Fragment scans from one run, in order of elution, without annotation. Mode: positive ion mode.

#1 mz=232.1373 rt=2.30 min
172.088:100 214.133:80 132.067:67 131.060:56 185.108:55 173.094:49 145.076:43 169.077:34 183.096:32 170.082:28 132.958:24 186.109:24 142.952:24 118.063:23

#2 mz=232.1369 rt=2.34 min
215.119:100 145.076:77 142.956:58 132.960:53 216.126:34 133.073:27 173.073:26 187.132:25 146.085:24 172.086:23 159.091:21 199.083:21 169.101:20 132.071:19

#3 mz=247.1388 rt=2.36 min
175.122:100 131.060:29 187.122:26 189.101:21 188.121:21 176.127:18 133.075:17 229.136:17 171.094:14 132.067:13 186.107:13 113.964:12 185.106:10 230.128:10

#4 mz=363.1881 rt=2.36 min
255.148:100 273.160:93 274.165:41 256.155:24 123.083:19 213.154:16 77.972:15 199.975:13 202.107:13 165.070:13 202.065:13 252.879:13 195.015:12 133.077:12

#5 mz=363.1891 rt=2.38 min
255.149:100 273.162:97 256.154:42 133.070:20 186.018:16 225.984:16 216.007:15 244.090:15 245.144:15 189.208:14 173.078:14 213.150:14 147.047:14 184.097:14

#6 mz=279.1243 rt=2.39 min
147.092:100 159.091:45 98.976:32 158.998:16 132.068:14 131.062:13 189.101:13 161.068:12 160.085:11 259.183:11 166.967:10 175.124:10 172.028:9 116.989:9

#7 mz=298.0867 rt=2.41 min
136.061:100 147.089:16 136.921:13 119.039:10 215.003:10 208.176:9 180.975:9 213.033:9 225.113:9 235.117:9 250.884:9 124.866:9 94.040:8 139.000:8

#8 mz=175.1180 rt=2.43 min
145.077:100 146.083:39 132.069:18 119.060:6 131.061:5

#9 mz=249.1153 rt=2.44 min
175.124:100 213.101:88 231.112:78 171.089:71 185.106:55 158.083:43 176.126:32 132.070:29 185.069:28 249.118:23 214.102:22 169.077:19 150.916:18 157.071:16

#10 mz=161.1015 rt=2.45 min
132.068:100 143.061:34 145.077:29 131.061:25 146.086:23 130.039:17 133.076:12 119.060:11 121.003:5 67.037:5 92.051:5 120.040:5 104.045:5 116.043:5

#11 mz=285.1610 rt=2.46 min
225.141:100 210.116:23 226.143:19 195.093:12 131.955:11 165.040:10 116.884:9 141.038:9 189.068:9 140.974:9 108.078:9 133.078:9 225.179:9 139.005:9

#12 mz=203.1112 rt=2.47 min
173.109:100 145.077:59 131.060:55 132.069:50 119.060:44 158.084:40 187.125:33 156.068:26 133.074:21 174.068:16 157.074:14 130.044:14 174.108:12 101.957:11

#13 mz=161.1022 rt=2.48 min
132.069:100 131.060:42 145.075:34 146.081:27 133.074:17 143.057:12 120.063:10 47.030:10 104.058:9 133.095:8 106.105:8 130.045:7 131.872:7 123.081:6

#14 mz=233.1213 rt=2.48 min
131.060:100 145.074:93 203.119:68 187.088:63 185.108:57 173.109:50 132.958:41 142.953:34 133.076:30 132.068:29 172.104:29 146.084:27 170.083:26 131.952:25

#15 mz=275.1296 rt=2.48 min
257.129:100 173.962:73 131.060:63 231.149:50 133.078:42 132.958:39 203.122:38 273.161:36 145.077:34 142.951:33 98.973:31 197.107:30 132.066:25 146.083:25

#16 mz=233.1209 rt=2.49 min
185.109:100 173.108:90 145.076:82 131.060:66 132.069:57 187.090:54 203.119:52 119.059:41 183.092:29 169.081:27 215.121:24 159.093:23 146.082:22 133.074:22

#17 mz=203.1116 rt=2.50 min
173.108:100 157.078:84 158.082:43 185.105:41 185.071:34 131.058:30 174.113:25 133.072:24 119.061:22 132.066:19 170.089:17 187.122:17 156.070:16 145.011:15

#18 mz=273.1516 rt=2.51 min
133.076:100 132.958:74 142.954:41 257.127:33 111.082:33 255.149:28 154.979:27 191.976:23 185.069:22 165.047:20 250.746:20 183.030:19 104.999:19 132.083:19

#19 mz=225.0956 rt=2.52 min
131.060:100 132.062:12 107.050:11 222.090:6 104.048:5 171.997:4

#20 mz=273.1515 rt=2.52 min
133.079:100 132.959:46 173.967:41 142.954:36 161.103:22 158.980:20 191.969:20 114.946:20 146.082:20 145.076:19 197.102:18 257.130:17 99.044:16 136.075:15

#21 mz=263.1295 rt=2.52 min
217.133:100 133.075:58 149.108:35 199.122:22 145.076:20 227.116:20 225.139:19 203.113:18 170.083:15 218.136:14 98.974:14 197.106:14 163.072:13 169.086:13

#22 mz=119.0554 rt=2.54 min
119.059:100 92.046:30 75.984:12 100.114:12 91.046:10 76.095:8

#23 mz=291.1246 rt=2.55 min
203.119:100 145.076:40 255.151:15 204.121:13 146.082:10 231.114:5

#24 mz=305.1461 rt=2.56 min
159.090:100 124.080:72 289.146:64 94.040:62 229.093:62 201.098:59 152.990:54 166.076:51 229.154:51 248.111:51 285.081:51 189.106:50 201.861:49 243.081:49

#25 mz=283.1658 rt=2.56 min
131.059:100 265.143:15 132.065:11 133.088:10 224.110:10 247.128:9 181.082:9 107.062:8 215.099:8 226.100:8 171.046:8 131.951:7 124.903:7 159.033:7

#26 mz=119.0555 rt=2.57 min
119.059:100 92.046:18 84.714:9 48.563:8 61.432:7 109.241:6 67.480:5 67.431:5 94.786:5 77.853:4

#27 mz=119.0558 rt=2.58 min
93.052:100 92.043:83 96.121:80 49.899:73

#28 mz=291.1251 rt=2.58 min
255.150:100 203.119:40 273.162:38 145.077:27 256.154:19 132.067:18 197.110:15 213.139:14 198.116:13 185.107:11 146.084:11 183.091:11 131.058:9 274.165:9

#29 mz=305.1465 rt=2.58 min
159.092:100 145.076:91 118.055:81 269.168:68 161.071:54 189.103:54 176.094:43 146.081:41 305.151:37 148.060:31 219.115:30 201.116:29 215.081:29 185.054:28

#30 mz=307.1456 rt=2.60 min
189.102:100 118.053:81 145.075:65 146.083:41 269.164:40 161.070:39 159.089:31 163.088:30 190.111:29 176.094:19 217.131:15 133.073:14 171.094:14 147.091:13

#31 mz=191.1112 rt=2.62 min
148.063:100 159.095:39 147.057:35 145.076:31 131.064:31 132.068:22 161.065:21 135.051:20 162.085:20 189.142:17 102.039:15 86.929:12 102.142:12 118.063:12

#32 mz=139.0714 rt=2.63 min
131.061:100 132.070:23 98.973:20 111.055:18 103.036:16 130.052:15 98.045:15 104.054:15 112.082:15 92.049:13 104.076:13 123.048:10 132.904:8 105.038:7

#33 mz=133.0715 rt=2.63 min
92.048:100 131.060:50 93.052:24 118.052:19 67.957:13 104.039:13 88.941:10 91.035:10 53.062:9 117.056:9 115.000:8

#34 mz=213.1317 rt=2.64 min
132.958:100 142.953:37 130.964:33 114.947:29 120.080:25 155.982:23 211.103:21 169.054:20 122.096:20 197.105:19 132.069:15 183.094:14 149.967:13 150.968:13

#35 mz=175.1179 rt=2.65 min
132.069:100 131.061:32 133.074:17 145.076:6

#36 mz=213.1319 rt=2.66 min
142.954:100 132.958:95 150.966:57 114.948:56 169.050:46 171.072:44 120.077:31 131.950:31 183.093:28 149.961:26 196.120:25 145.079:23 104.054:23 197.109:20

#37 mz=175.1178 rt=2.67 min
132.069:100 131.061:32 133.073:13 145.077:8

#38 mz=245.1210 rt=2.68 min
175.123:100 132.068:25 176.127:16 131.061:8 145.076:8 133.077:6 199.125:5 201.142:5

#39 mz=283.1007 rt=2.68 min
225.141:100 226.143:48 211.089:47 123.046:34 283.105:32 165.053:30 212.091:29 119.061:22 210.113:20 209.107:20 124.045:19 147.042:18 57.038:14 203.092:14

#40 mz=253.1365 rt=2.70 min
224.108:100 225.108:71 132.958:42 237.115:35 208.087:34 226.113:33 132.073:31 238.121:28 142.953:25 145.076:25 236.114:22 204.948:20 168.926:19 173.963:18

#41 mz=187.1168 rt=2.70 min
146.081:100 145.078:98 159.093:72 147.095:54 132.068:44 170.082:43 171.089:39 133.064:35 145.007:29 172.098:26 102.031:23 166.017:22 101.019:22 156.063:22

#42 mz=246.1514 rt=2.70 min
175.123:100 199.125:28 132.069:20 131.058:17 183.099:15 133.076:11 176.129:11 146.082:10 160.101:10 69.983:7 169.080:7 173.101:7 151.959:6 171.096:6

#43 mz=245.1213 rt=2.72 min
199.123:100 132.069:93 227.118:53 131.058:50 175.122:45 185.110:26 133.080:24 184.103:23 209.115:23 145.078:21 119.060:20 170.081:20 172.100:19 200.129:19

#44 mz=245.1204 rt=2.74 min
199.124:100 132.068:62 131.060:46 227.120:26 175.121:22 170.087:21 133.074:16 209.105:14 169.072:13 184.105:13 200.123:13 145.074:11 171.089:11 183.091:10

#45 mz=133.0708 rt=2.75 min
131.060:100 92.048:20 91.039:11 118.053:10 104.049:8 62.947:7 48.920:6 77.947:6 111.040:6 57.973:6 79.956:6 88.877:6 102.031:6 115.990:6

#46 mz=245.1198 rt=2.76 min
199.125:100 132.068:65 131.058:50 171.092:27 184.102:27 185.104:25 175.123:22 119.061:21 227.120:21 170.087:21 201.132:18 169.072:17 197.104:16 131.087:16

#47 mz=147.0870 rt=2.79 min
132.068:100 131.060:52 119.060:13 133.071:9

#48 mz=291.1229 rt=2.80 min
203.119:100 145.076:33 204.122:14 146.081:11 231.112:8 213.100:5

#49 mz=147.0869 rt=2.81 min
132.069:100 131.061:45 119.060:13 133.071:11 104.047:4

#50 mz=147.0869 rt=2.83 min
132.068:100 131.061:52 119.060:10 133.070:10 104.049:4

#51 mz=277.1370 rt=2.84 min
145.076:100 133.076:39 173.962:34 159.094:32 262.124:27 231.150:23 245.131:22 132.960:17 189.137:15 173.108:15 263.132:13 172.101:13 146.081:12 98.975:11

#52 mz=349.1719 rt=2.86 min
175.124:100 176.127:29 133.083:11 247.098:11 195.085:10 347.126:8 347.177:8 123.083:6 184.997:6 217.095:6 199.122:6 209.065:6 119.088:6 289.119:6

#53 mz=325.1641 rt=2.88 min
131.061:100 175.123:24 175.088:18 269.924:17 160.091:15 174.126:14 133.068:14 65.882:14 159.096:14 139.038:13 155.896:13 169.023:13 175.027:13 195.040:13

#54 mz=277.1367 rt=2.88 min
133.074:100 145.077:73 135.092:64 189.138:63 98.975:57 231.150:42 131.062:40 174.115:39 262.127:38 249.113:38 158.943:32 160.096:32 173.110:32 173.965:30

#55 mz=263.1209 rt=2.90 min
145.076:100 131.065:36 132.062:31 146.080:30 185.105:25 119.059:20 159.057:19 243.149:19 98.975:16 245.131:14 227.153:14 261.163:13 162.064:12 155.090:12

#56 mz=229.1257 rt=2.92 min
147.092:100 157.079:98 131.059:93 118.062:85 196.099:84 197.083:84 159.094:79 171.094:75 185.109:71 146.087:68 132.069:65 213.097:65 144.072:63 214.106:61

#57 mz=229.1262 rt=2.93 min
198.090:100 183.095:79 186.114:77 170.094:71 147.091:68 131.058:66 213.140:63 145.089:60 213.105:60 211.123:56 130.068:50 195.094:50 198.112:47 196.096:47

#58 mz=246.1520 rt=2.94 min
186.104:100 228.150:53 119.058:44 187.114:43 159.092:27 132.069:25 173.095:23 175.119:21 145.077:21 133.077:19 229.157:17 188.127:16 171.093:16 169.076:15

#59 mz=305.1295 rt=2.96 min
171.092:100 156.069:31 200.117:21 258.163:20 212.087:17 203.119:15 187.089:14 183.090:14 175.090:13 157.078:11 133.078:10 135.061:10 201.120:9 98.977:9

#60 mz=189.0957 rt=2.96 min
119.060:100 145.077:100 159.093:34 132.069:29 130.065:27 146.081:26 172.074:21 131.063:19 143.060:18 133.070:16 189.099:15 129.057:14 187.087:14 103.054:13

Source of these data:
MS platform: impact
Run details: extract: aerosol headspace collection; method: injection 10 uL; material: sea spray aerosol
Data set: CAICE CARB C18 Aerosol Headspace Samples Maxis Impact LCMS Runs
